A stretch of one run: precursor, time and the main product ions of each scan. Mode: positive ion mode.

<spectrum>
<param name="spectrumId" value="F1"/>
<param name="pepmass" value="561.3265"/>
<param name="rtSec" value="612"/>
<Mz>559.381 561.324 559.529 515.336 458.275 519.014 282.281 457.273 429.205 342.010 496.146 299.151 354.075 310.303</Mz>
<intensity>999 944 157 117 95 76 74 64 60 55 53 51 51 49</intensity>
</spectrum>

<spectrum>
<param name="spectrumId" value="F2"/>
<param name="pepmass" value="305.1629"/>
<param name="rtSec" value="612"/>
<Mz>303.139 212.241 174.056 270.727 136.095 303.100 130.070</Mz>
<intensity>999 593 515 421 375 359 281</intensity>
</spectrum>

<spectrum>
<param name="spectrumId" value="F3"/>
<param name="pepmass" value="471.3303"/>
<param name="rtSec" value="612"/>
<Mz>471.328 469.341 272.927 469.548 98.986 183.101 336.245 369.218 406.391 182.014 243.035 425.999 469.264 230.260</Mz>
<intensity>999 91 80 80 75 73 69 69 64 62 62 49 49 46</intensity>
</spectrum>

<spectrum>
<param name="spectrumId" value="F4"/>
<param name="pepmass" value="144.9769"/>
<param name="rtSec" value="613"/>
<Mz>121.966 131.961</Mz>
<intensity>999 240</intensity>
</spectrum>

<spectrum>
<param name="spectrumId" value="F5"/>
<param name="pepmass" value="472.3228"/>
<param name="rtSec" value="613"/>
<Mz>472.328 469.306 187.032 117.099 98.976 435.346 469.212 244.790</Mz>
<intensity>999 253 198 185 171 123 116 109</intensity>
</spectrum>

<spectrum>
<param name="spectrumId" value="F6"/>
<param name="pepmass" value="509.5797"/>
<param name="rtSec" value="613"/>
<Mz>509.586 507.327 157.128 133.089 282.277 179.031 417.245 125.099 216.913 90.977 216.154 251.126 169.981 493.380</Mz>
<intensity>999 508 221 210 204 182 177 171 160 149 149 132 121 121</intensity>
</spectrum>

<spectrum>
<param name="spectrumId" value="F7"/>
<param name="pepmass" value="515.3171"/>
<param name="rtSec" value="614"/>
<Mz>513.332 512.491 512.383 513.522 209.989 221.136 513.408 89.058 216.926 483.376 423.041 221.004 472.784 256.254</Mz>
<intensity>999 850 582 552 522 507 507 492 462 433 418 403 403 388</intensity>
</spectrum>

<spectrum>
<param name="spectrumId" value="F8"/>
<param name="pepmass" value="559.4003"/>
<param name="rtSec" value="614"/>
<Mz>557.372 557.440 515.319 556.406 557.025 556.281 285.137 349.261 557.307 87.042 515.282 511.333 506.530 513.349</Mz>
<intensity>999 823 720 529 529 500 485 485 411 367 338 323 308 279</intensity>
</spectrum>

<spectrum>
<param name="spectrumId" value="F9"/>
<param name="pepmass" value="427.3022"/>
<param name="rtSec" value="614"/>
<Mz>427.301 375.389 425.289 163.146 165.077 128.936 334.189 200.063 219.135 379.972 411.284 313.126</Mz>
<intensity>999 89 86 79 69 64 64 62 49 47 44 42</intensity>
</spectrum>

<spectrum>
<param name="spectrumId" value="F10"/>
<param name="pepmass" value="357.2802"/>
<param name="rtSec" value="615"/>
<Mz>355.245 355.279 247.166 261.184 355.209 311.184 141.096 209.151 163.142 165.126 190.904 177.112 236.160 177.151</Mz>
<intensity>999 950 671 426 426 368 319 311 278 278 278 262 262 254</intensity>
</spectrum>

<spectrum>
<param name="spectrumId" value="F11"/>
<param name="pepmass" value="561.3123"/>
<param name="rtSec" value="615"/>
<Mz>559.383 559.523 321.196 516.333 147.115 403.229 177.119 295.047 394.120 518.581 485.824 558.375 515.064 557.153</Mz>
<intensity>999 110 70 70 62 60 59 59 55 55 46 44 42 42</intensity>
</spectrum>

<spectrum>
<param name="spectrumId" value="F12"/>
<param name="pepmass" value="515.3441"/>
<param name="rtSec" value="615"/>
<Mz>512.498 512.464 421.699 283.265 324.988 242.282 456.191 513.276 495.172 177.015 469.458 513.335 513.552 436.408</Mz>
<intensity>999 405 306 231 223 190 182 182 165 157 157 157 149 132</intensity>
</spectrum>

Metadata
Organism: Homo sapiens
Mass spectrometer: maXis
Study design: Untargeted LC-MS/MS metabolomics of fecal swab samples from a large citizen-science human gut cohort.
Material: feces
Extract: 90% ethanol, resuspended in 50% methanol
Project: AmericanGut3K dataset
